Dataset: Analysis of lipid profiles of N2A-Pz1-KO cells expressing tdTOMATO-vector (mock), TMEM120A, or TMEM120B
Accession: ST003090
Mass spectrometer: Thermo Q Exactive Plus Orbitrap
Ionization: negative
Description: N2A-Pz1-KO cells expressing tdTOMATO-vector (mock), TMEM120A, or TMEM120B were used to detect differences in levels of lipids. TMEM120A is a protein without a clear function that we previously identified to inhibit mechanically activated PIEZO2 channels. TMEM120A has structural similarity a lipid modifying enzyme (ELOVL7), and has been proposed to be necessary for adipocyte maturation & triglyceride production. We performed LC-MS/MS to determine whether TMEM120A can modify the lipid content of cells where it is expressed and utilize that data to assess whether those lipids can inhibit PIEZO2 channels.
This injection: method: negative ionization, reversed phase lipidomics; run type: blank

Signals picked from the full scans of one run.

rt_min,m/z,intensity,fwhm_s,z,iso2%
21.66,263.0410,1.2e5,123,-,-
21.69,286.0390,9.9e4,5,-,-
21.83,202.0262,1.7e5,7,-,-
21.86,285.0355,9.9e5,350,1,-
21.88,345.0439,9.6e4,134,-,-
21.93,286.0390,1.1e5,4,-,-
21.97,452.0160,1.1e5,297,-,-
22.01,497.1669,2.0e5,18,-,-
22.01,286.0390,1.1e5,6,-,-
22.01,365.9560,8.7e4,252,-,-
22.01,369.9971,8.5e4,283,-,-
22.04,368.0418,9.4e4,236,-,-
22.06,519.1488,1.1e5,16,1,-
22.09,286.0391,9.9e4,11,-,-
22.10,367.0385,6.4e5,267,-,-
22.13,449.0416,4.7e5,19,1,-
22.14,353.0229,1.0e5,15,-,-
22.14,517.0288,9.4e4,12,1,-
22.15,280.9785,3.1e5,21,-,-
22.15,695.0524,1.5e5,13,-,-
22.15,531.0443,3.1e5,15,1,-
22.15,307.9974,2.5e5,58,-,-
22.15,472.0035,2.2e5,17,1,-
22.16,444.9846,2.7e5,15,-,-
22.16,209.0043,2.0e5,6,-,-
22.16,282.9756,1.2e5,18,-,-
22.16,435.0260,9.9e4,13,-,-
22.16,348.9658,8.2e4,12,-,-
22.17,390.0004,3.1e5,17,1,-
22.17,554.0067,1.6e5,12,1,-
22.17,225.9945,1.4e5,141,-,-
22.17,523.0005,1.2e5,11,-,-
22.17,687.0084,1.0e5,10,1,-
22.18,362.9815,3.9e5,16,1,-
22.18,526.9873,1.9e5,12,-,-
22.18,599.0319,8.2e4,13,-,-
22.19,690.9956,1.2e5,12,-,-
22.19,777.0563,1.1e5,11,-,-
22.20,613.0482,2.5e5,13,1,-
22.20,783.0279,2.2e5,9,1,-
22.20,341.1086,8.9e4,15,-,-
22.21,608.9905,1.4e5,12,1,-
22.21,440.9977,1.2e5,11,-,-
22.21,636.0096,1.0e5,13,-,-
22.22,401.1299,1.7e5,16,1,-
22.22,605.0035,1.1e5,10,-,-
22.22,865.0320,1.1e5,8,1,-
22.22,483.1327,1.1e5,9,-,-
22.22,276.9916,8.9e4,10,-,-
22.22,373.0103,1.2e6,10,1,-
22.22,291.0073,1.1e6,11,-,-
22.22,619.0197,5.6e5,10,1,-
22.22,701.0238,4.2e5,10,1,6
22.22,364.9785,1.3e5,16,-,-
22.22,358.9946,1.1e5,11,-,-
22.22,446.9816,9.9e4,15,-,-
22.23,715.0392,1.1e6,9,1,6
22.23,455.0133,8.2e5,10,1,3
22.23,537.0161,7.5e5,10,1,4
22.23,470.9872,1.1e5,9,-,-
22.23,634.9936,9.8e4,10,1,-
22.23,961.0516,8.9e4,8,1,-
22.24,469.0289,4.2e6,9,1,3
22.24,551.0316,2.7e6,9,1,3
22.24,633.0352,1.6e6,9,1,5
22.24,797.0433,3.9e5,9,1,6
22.24,209.0043,3.0e5,5,1,-
22.24,552.9899,1.2e5,9,1,-
22.24,306.9810,8.6e4,7,-,-
22.25,387.0259,7.3e6,9,1,2
22.25,879.0475,1.9e5,8,1,-
22.25,593.0200,1.8e5,10,-,-
22.25,757.0290,1.2e5,8,1,-
22.26,305.0229,1.1e7,10,1,2
22.26,223.0199,8.4e6,11,1,1
22.26,402.9998,7.1e5,8,1,9
22.26,485.0028,5.7e5,7,1,6
22.26,731.0130,2.0e5,9,1,-
22.26,675.0248,1.9e5,9,-,-
22.26,238.9939,1.4e5,8,-,-
22.26,388.9841,1.2e5,8,-,-
22.26,292.0107,9.1e4,11,-,-
22.26,528.9570,8.1e4,6,-,-
22.27,320.9968,7.7e5,8,-,-
22.27,567.0060,4.4e5,8,1,7
22.27,365.0314,4.3e5,12,1,-
22.27,649.0090,3.5e5,8,1,9
22.27,511.0169,1.7e5,10,1,-
22.27,320.0337,1.5e5,6,-,-
22.27,446.9541,1.3e5,5,-,-
22.27,813.0172,1.2e5,8,-,-
22.27,238.0308,1.1e5,7,-,-
22.27,611.0410,1.1e5,7,-,-
22.28,447.0345,3.2e5,11,1,18
22.28,282.9481,2.1e5,7,-,-
22.28,529.0373,1.8e5,11,-,-
22.28,364.9511,1.5e5,6,-,-
22.28,402.0368,1.5e5,6,1,-
22.28,283.0285,8.2e5,17,1,14
22.28,200.9451,2.2e5,6,-,-
